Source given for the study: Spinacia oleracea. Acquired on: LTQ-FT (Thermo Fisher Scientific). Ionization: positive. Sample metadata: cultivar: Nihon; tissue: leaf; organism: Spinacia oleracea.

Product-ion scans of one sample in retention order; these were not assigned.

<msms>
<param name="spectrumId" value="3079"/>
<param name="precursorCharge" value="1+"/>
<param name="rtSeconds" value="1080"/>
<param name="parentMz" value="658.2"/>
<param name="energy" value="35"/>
<mz_values>333.0 334.2 494.9 496.0</mz_values>
<intensity_values>92 100 15 51</intensity_values>
</msms>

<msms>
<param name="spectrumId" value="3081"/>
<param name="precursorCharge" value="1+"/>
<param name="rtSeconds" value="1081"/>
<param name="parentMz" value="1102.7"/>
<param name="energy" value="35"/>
<mz_values>339.2 485.4 486.3 487.3 599.1 608.3 633.4 647.2 648.3 665.2 666.2 746.2 834.0 891.6 892.9 893.5 971.4 1043.8 1044.5 1083.9 1084.6</mz_values>
<intensity_values>6 18 23 6 8 10 5 23 38 67 100 7 4 5 6 6 5 8 26 10 40</intensity_values>
</msms>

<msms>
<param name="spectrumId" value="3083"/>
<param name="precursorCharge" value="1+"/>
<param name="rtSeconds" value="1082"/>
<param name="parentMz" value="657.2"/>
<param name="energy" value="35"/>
<mz_values>333.1 494.9</mz_values>
<intensity_values>100 35</intensity_values>
</msms>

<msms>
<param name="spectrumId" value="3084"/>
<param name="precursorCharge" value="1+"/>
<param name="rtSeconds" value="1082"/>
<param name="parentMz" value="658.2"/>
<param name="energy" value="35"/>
<mz_values>333.1 334.2 495.1 495.9</mz_values>
<intensity_values>79 100 24 43</intensity_values>
</msms>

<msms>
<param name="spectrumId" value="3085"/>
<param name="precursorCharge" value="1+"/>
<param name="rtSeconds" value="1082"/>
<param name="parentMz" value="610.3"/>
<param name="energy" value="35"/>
<mz_values>195.1 236.2 365.3 366.3 368.2 397.3 398.3 436.1 448.2 449.2 577.2 578.3</mz_values>
<intensity_values>20 9 14 5 11 98 25 11 100 21 23 9</intensity_values>
</msms>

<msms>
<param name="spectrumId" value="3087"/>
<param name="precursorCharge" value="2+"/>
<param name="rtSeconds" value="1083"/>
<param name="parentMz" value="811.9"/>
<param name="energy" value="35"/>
<mz_values>666.2 667.0 680.2 680.9 722.8 723.5 736.9 737.9 788.3 789.0 793.6 1066.4 1164.5 1165.5 1166.4 1222.5 1223.5</mz_values>
<intensity_values>15 6 48 22 11 5 100 7 11 6 8 7 9 16 7 8 4</intensity_values>
</msms>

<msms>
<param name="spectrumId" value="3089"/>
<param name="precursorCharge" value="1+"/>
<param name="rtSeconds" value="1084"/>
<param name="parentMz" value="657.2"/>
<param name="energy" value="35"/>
<mz_values>333.0 494.9</mz_values>
<intensity_values>100 38</intensity_values>
</msms>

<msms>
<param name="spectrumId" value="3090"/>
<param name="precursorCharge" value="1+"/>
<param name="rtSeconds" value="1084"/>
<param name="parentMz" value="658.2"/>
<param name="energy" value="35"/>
<mz_values>333.1 334.2 495.0 496.0</mz_values>
<intensity_values>81 100 18 51</intensity_values>
</msms>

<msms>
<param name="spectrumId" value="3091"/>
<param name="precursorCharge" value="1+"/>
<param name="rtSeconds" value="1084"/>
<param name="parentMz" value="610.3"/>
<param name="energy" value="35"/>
<mz_values>195.1 236.1 365.2 366.3 368.2 397.2 398.2 436.1 448.2 449.2 577.2 578.2</mz_values>
<intensity_values>18 9 15 5 11 97 24 14 100 26 23 9</intensity_values>
</msms>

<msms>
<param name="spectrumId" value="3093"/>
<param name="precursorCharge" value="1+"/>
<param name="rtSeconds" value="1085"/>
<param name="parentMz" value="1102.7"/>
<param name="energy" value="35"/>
<mz_values>339.2 357.2 392.3 485.2 486.3 505.3 607.3 608.3 632.5 647.2 648.3 665.2 666.3 746.5 892.3 893.3 1044.2 1083.8 1084.6</mz_values>
<intensity_values>6 4 4 18 15 5 6 6 5 22 22 61 100 4 6 11 31 5 41</intensity_values>
</msms>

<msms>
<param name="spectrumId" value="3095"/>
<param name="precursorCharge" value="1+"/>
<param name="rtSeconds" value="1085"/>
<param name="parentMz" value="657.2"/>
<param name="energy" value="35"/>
<mz_values>333.0 495.0</mz_values>
<intensity_values>100 37</intensity_values>
</msms>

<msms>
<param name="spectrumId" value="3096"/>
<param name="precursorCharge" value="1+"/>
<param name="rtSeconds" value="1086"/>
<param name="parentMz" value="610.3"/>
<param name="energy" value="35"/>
<mz_values>195.2 236.2 365.2 366.3 368.2 397.2 398.2 436.2 448.2 449.2 577.2 578.2</mz_values>
<intensity_values>18 9 14 5 12 97 28 12 100 24 22 9</intensity_values>
</msms>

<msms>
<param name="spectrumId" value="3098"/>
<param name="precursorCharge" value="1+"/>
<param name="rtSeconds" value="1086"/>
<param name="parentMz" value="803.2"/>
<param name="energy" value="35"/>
<mz_values>317.2 479.1 640.9 672.7 728.6 729.3 736.5 737.4</mz_values>
<intensity_values>86 100 26 5 5 6 4 8</intensity_values>
</msms>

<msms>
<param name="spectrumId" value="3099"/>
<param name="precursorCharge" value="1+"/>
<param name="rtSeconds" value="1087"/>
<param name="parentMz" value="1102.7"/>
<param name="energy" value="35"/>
<mz_values>339.4 485.3 486.3 487.3 515.3 537.1 607.3 608.3 647.2 648.3 665.2 666.3 860.2 875.2 892.4 893.3 971.5 989.4 1044.4 1084.5</mz_values>
<intensity_values>5 12 24 7 4 4 6 8 19 28 73 100 5 4 6 9 6 5 21 38</intensity_values>
</msms>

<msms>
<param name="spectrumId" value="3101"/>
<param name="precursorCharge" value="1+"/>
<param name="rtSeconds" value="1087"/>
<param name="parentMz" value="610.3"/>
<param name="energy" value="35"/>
<mz_values>195.1 236.1 365.2 366.2 368.2 397.3 398.3 436.1 448.2 449.2 577.2 578.3</mz_values>
<intensity_values>17 10 14 5 11 94 21 10 100 22 22 7</intensity_values>
</msms>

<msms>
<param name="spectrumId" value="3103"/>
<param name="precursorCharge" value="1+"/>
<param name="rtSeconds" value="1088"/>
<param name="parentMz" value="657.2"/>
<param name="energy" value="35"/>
<mz_values>333.0 481.2 495.0</mz_values>
<intensity_values>100 5 37</intensity_values>
</msms>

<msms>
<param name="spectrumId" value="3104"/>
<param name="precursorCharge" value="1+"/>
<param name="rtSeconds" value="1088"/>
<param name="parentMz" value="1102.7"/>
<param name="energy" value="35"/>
<mz_values>339.2 357.3 485.4 486.3 487.3 514.1 607.3 608.4 647.3 648.4 665.2 666.3 891.6 892.5 893.2 971.5 989.3 1043.7 1044.4 1084.6</mz_values>
<intensity_values>10 5 10 13 5 5 5 9 20 32 73 100 4 9 8 6 6 8 21 36</intensity_values>
</msms>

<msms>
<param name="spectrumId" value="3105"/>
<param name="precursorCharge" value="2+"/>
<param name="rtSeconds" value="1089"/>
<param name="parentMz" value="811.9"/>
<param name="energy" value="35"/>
<mz_values>666.2 667.0 679.9 680.6 681.5 722.7 723.5 728.2 736.7 737.5 788.3 788.9 793.6 995.4 1065.6 1066.4 1164.4 1165.4 1166.4 1221.5 1222.5 1223.5</mz_values>
<intensity_values>21 12 20 72 8 18 10 8 100 56 15 10 10 6 7 9 11 25 13 6 15 9</intensity_values>
</msms>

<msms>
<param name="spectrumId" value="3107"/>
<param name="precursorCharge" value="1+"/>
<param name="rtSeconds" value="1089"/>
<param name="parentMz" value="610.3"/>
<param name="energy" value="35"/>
<mz_values>195.1 236.2 365.2 366.2 368.1 397.2 398.2 436.1 448.2 449.2 577.2 578.3</mz_values>
<intensity_values>16 11 14 5 13 92 23 14 100 20 20 8</intensity_values>
</msms>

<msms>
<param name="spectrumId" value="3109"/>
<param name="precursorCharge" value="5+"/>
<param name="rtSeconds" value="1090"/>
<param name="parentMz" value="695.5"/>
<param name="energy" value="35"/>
<mz_values>663.2 666.6 669.9 671.0 680.7 710.8 711.6 738.9 794.7 795.4</mz_values>
<intensity_values>4 17 100 13 23 4 6 12 8 6</intensity_values>
</msms>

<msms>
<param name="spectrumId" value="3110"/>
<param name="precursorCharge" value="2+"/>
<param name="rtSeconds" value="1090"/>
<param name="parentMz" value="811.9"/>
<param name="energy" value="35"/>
<mz_values>666.2 666.9 680.2 681.0 722.7 723.5 728.1 737.0 737.9 788.3 789.0 793.7 1066.4 1067.3 1164.7 1165.5 1166.5 1222.5 1223.4</mz_values>
<intensity_values>15 11 41 32 10 11 5 100 14 6 11 7 6 5 8 12 10 9 6</intensity_values>
</msms>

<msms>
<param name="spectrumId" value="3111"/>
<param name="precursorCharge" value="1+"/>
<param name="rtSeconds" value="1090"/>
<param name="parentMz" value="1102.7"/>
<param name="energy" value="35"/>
<mz_values>339.1 340.1 485.3 486.4 487.4 504.2 515.2 536.4 599.4 607.2 608.3 632.1 633.3 647.3 648.3 665.2 666.2 746.2 834.1 892.4 893.3 971.2 989.3 1043.8 1044.4 1084.1 1084.7</mz_values>
<intensity_values>8 4 14 17 11 8 5 6 5 12 7 4 9 25 29 80 100 4 4 12 10 8 9 7 31 10 38</intensity_values>
</msms>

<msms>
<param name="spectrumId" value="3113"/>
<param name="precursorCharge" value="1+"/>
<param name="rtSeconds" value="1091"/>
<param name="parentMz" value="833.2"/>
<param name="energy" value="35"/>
<mz_values>332.1 347.0 509.0 670.8</mz_values>
<intensity_values>8 100 38 15</intensity_values>
</msms>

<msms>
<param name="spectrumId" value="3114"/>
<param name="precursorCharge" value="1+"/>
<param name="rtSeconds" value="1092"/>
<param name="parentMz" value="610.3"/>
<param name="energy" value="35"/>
<mz_values>195.1 236.1 365.2 366.2 368.1 397.2 398.2 436.2 448.1 449.1 577.2 578.2</mz_values>
<intensity_values>19 9 15 5 12 100 25 14 97 25 20 9</intensity_values>
</msms>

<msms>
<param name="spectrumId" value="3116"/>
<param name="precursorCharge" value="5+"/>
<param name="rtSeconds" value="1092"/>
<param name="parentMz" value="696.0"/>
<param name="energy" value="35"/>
<mz_values>530.6 666.5 670.0 671.2 680.9 711.1 738.7 739.3 795.1</mz_values>
<intensity_values>6 9 100 5 11 8 6 4 4</intensity_values>
</msms>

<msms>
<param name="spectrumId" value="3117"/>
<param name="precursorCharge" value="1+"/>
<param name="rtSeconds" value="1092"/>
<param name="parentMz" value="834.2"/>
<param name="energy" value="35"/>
<mz_values>332.1 347.1 348.1 508.9 510.0 670.9 671.9</mz_values>
<intensity_values>12 100 27 42 10 20 8</intensity_values>
</msms>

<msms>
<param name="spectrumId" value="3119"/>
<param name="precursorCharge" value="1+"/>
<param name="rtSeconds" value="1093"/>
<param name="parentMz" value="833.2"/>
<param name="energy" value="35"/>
<mz_values>332.1 347.0 508.9 670.9</mz_values>
<intensity_values>11 100 40 17</intensity_values>
</msms>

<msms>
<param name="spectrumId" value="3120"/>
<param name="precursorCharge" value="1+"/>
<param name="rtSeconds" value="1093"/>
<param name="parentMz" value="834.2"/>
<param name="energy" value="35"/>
<mz_values>332.1 347.1 348.2 508.9 510.0 670.8 671.9</mz_values>
<intensity_values>8 100 21 36 6 19 4</intensity_values>
</msms>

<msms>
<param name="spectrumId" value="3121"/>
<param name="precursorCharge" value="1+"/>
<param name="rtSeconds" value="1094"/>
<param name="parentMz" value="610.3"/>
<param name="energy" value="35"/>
<mz_values>195.1 236.1 365.2 366.2 368.2 397.2 398.3 436.1 448.1 449.1 577.2 578.3</mz_values>
<intensity_values>17 9 12 5 11 97 22 13 100 23 22 8</intensity_values>
</msms>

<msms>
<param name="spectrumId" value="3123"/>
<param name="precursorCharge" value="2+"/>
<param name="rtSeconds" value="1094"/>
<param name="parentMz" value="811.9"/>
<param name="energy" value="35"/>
<mz_values>308.3 666.3 667.0 680.2 681.0 723.0 727.9 736.7 737.4 788.6 789.4 793.6 794.4 994.4 995.4 1065.4 1066.4 1067.5 1164.4 1165.5 1166.5 1221.5 1222.4 1223.5</mz_values>
<intensity_values>5 29 13 67 48 25 8 100 68 25 5 11 7 5 6 7 13 6 11 26 14 6 11 10</intensity_values>
</msms>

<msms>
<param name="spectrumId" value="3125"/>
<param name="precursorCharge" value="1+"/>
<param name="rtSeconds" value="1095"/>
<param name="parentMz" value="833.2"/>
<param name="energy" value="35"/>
<mz_values>332.2 347.1 509.0 671.0</mz_values>
<intensity_values>11 100 39 18</intensity_values>
</msms>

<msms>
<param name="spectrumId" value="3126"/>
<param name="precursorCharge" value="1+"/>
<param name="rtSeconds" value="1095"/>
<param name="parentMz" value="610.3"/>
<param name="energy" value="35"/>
<mz_values>195.1 236.2 365.2 366.3 368.2 397.2 398.2 436.1 448.2 449.3 577.2 578.2</mz_values>
<intensity_values>18 9 14 5 10 100 23 14 99 19 24 8</intensity_values>
</msms>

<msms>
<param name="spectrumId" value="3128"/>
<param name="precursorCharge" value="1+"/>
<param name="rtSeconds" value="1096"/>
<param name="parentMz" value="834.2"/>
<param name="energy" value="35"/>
<mz_values>331.2 332.2 333.2 347.1 348.1 509.0 510.0 671.9 696.5 752.3 778.9 793.9 802.3 803.0 810.3 816.3</mz_values>
<intensity_values>6 7 10 100 96 26 57 30 7 12 10 9 10 5 6 6</intensity_values>
</msms>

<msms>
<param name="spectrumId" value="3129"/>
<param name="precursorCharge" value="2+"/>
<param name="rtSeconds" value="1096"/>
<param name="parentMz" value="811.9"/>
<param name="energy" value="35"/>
<mz_values>308.1 666.1 667.0 671.6 680.2 680.8 681.4 722.7 723.5 728.1 736.7 737.4 788.6 793.7 794.3 995.3 1065.3 1066.4 1067.5 1164.4 1165.5 1166.5 1167.4 1221.5 1222.5 1223.5</mz_values>
<intensity_values>5 29 21 5 66 47 18 22 17 12 100 97 31 18 7 7 8 15 7 14 29 19 5 7 15 13</intensity_values>
</msms>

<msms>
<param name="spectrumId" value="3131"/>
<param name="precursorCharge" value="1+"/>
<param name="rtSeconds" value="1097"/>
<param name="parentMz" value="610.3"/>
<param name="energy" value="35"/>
<mz_values>195.1 236.2 365.2 366.3 368.2 397.2 398.2 436.1 448.1 449.2 577.2 578.3</mz_values>
<intensity_values>19 8 12 5 11 96 22 11 100 23 22 9</intensity_values>
</msms>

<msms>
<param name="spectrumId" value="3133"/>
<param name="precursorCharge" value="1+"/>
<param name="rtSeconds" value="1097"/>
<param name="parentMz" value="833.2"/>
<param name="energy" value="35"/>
<mz_values>332.2 347.1 509.0 670.9</mz_values>
<intensity_values>12 100 31 15</intensity_values>
</msms>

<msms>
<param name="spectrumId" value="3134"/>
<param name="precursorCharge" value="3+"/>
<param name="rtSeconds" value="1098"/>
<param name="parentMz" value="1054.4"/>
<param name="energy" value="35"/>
<mz_values>963.4 966.1 988.3 990.7 991.7 993.8 999.7 1000.5 1007.6 1010.2 1013.9 1016.6 1017.4 1018.2 1021.0 1023.3 1024.3 1026.8 1027.4 1029.1 1032.8 1033.6 1035.2 1386.5 1443.5 1444.2 1490.7 1499.7</mz_values>
<intensity_values>9 11 9 9 9 13 28 13 10 11 19 10 20 8 16 41 8 37 21 44 100 9 12 9 8 19 17 11</intensity_values>
</msms>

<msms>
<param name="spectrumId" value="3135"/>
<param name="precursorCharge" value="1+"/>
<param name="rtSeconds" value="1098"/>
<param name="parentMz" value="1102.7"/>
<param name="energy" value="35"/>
<mz_values>339.2 391.2 485.3 486.2 504.2 514.3 607.1 608.3 633.4 647.2 648.3 665.2 666.2 892.4 893.4 971.5 989.0 1044.3 1084.5</mz_values>
<intensity_values>5 4 14 13 5 5 8 7 5 12 20 61 100 12 9 5 4 29 44</intensity_values>
</msms>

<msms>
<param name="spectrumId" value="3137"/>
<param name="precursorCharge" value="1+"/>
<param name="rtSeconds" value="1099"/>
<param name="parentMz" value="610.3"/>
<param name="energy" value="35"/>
<mz_values>195.1 236.2 365.2 366.3 368.2 397.2 398.3 436.1 448.2 449.2 577.3 578.3</mz_values>
<intensity_values>17 9 13 5 11 91 29 13 100 27 22 8</intensity_values>
</msms>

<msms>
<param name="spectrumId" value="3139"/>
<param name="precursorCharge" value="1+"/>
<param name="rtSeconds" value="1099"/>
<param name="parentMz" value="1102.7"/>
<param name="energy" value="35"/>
<mz_values>340.0 391.2 485.2 486.2 487.2 504.2 505.1 514.3 536.4 607.3 608.3 633.2 647.2 648.3 665.2 666.3 835.2 875.2 892.2 893.3 971.3 989.2 1044.4 1083.9 1084.6</mz_values>
<intensity_values>4 6 20 29 11 6 5 4 4 10 15 6 18 37 67 100 5 5 11 7 4 9 42 10 31</intensity_values>
</msms>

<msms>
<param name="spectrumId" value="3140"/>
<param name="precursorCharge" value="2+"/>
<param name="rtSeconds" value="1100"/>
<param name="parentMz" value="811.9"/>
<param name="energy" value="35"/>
<mz_values>666.2 667.0 680.4 681.4 722.7 723.5 728.1 736.7 737.3 737.9 788.3 789.1 793.5 794.4 995.4 996.5 1065.4 1066.4 1067.5 1164.4 1165.5 1166.5 1221.6 1222.5 1223.5</mz_values>
<intensity_values>17 15 100 10 12 16 7 76 67 19 14 18 10 5 5 4 7 11 6 9 25 15 5 13 7</intensity_values>
</msms>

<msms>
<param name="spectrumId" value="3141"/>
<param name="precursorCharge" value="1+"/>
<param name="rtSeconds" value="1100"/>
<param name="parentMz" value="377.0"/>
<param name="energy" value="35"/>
<mz_values>308.0 309.0</mz_values>
<intensity_values>52 100</intensity_values>
</msms>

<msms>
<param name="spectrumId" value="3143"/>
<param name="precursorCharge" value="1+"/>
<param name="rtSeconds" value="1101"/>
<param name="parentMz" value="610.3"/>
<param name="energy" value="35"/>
<mz_values>195.1 236.2 365.2 366.2 368.1 397.2 398.2 436.2 448.2 449.2 577.2 578.2</mz_values>
<intensity_values>17 8 14 5 11 95 25 11 100 25 21 9</intensity_values>
</msms>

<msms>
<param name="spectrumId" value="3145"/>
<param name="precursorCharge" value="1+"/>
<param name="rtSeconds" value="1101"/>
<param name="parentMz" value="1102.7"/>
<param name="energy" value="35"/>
<mz_values>339.3 340.3 372.3 392.3 485.3 486.3 487.4 504.3 514.2 536.2 607.3 608.4 633.2 647.2 648.3 665.3 666.3 835.4 876.2 892.2 893.2 971.4 989.4 1043.8 1044.5 1084.6</mz_values>
<intensity_values>7 5 6 5 13 18 7 6 5 6 14 10 6 25 28 81 100 5 5 7 8 5 11 7 34 59</intensity_values>
</msms>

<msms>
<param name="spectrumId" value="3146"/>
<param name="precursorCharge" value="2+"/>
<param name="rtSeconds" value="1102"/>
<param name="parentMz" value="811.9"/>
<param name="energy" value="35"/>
<mz_values>308.2 665.7 666.4 667.0 671.5 680.2 680.9 682.1 722.7 723.4 728.0 728.8 736.7 737.3 737.9 788.6 793.2 794.1 995.4 1065.3 1066.4 1067.4 1164.5 1165.4 1166.4 1221.5 1222.5 1223.4</mz_values>
<intensity_values>6 5 19 19 5 77 67 4 17 15 9 5 100 77 19 28 5 12 6 6 13 7 15 30 22 6 16 9</intensity_values>
</msms>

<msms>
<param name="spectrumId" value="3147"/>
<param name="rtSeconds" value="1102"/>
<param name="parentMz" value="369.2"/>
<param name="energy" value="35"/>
<mz_values>164.1 182.1 336.8 351.1</mz_values>
<intensity_values>15 100 46 7</intensity_values>
</msms>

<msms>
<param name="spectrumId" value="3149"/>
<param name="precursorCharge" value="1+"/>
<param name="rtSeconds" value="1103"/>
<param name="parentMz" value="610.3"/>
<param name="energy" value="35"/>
<mz_values>195.1 236.2 365.2 366.3 368.1 397.2 398.2 436.1 448.2 449.2 577.2 578.2</mz_values>
<intensity_values>17 8 16 5 12 100 22 13 98 20 23 8</intensity_values>
</msms>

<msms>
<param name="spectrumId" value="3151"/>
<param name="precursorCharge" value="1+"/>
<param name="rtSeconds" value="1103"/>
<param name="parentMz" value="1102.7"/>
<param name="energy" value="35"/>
<mz_values>339.2 485.1 486.2 487.2 504.4 607.3 608.3 647.3 648.3 665.2 666.2 746.3 892.4 893.3 971.3 1043.8 1044.5 1084.6</mz_values>
<intensity_values>7 10 16 6 5 10 9 20 18 66 100 5 7 7 4 10 24 25</intensity_values>
</msms>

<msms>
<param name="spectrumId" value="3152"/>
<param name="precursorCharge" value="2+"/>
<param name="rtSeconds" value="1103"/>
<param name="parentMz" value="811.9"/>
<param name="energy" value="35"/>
<mz_values>666.3 667.0 680.1 680.9 722.7 723.4 737.1 737.9 789.0 793.6 794.4 1066.4 1067.4 1164.4 1165.4 1166.5 1167.4 1222.5 1223.5</mz_values>
<intensity_values>17 14 28 48 6 14 100 15 15 5 5 6 7 6 14 15 4 8 8</intensity_values>
</msms>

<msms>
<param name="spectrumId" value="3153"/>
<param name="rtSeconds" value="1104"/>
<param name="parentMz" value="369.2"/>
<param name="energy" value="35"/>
<mz_values>164.1 182.1 319.1 325.3 327.3 336.9 348.0 351.1</mz_values>
<intensity_values>22 100 6 4 16 42 4 14</intensity_values>
</msms>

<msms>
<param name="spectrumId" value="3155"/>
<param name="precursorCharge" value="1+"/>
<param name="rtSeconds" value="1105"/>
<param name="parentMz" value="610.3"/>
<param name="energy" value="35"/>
<mz_values>195.1 236.2 365.2 366.3 368.2 397.2 398.2 436.1 448.2 449.2 577.2 578.3</mz_values>
<intensity_values>18 9 14 5 10 100 25 14 100 24 22 8</intensity_values>
</msms>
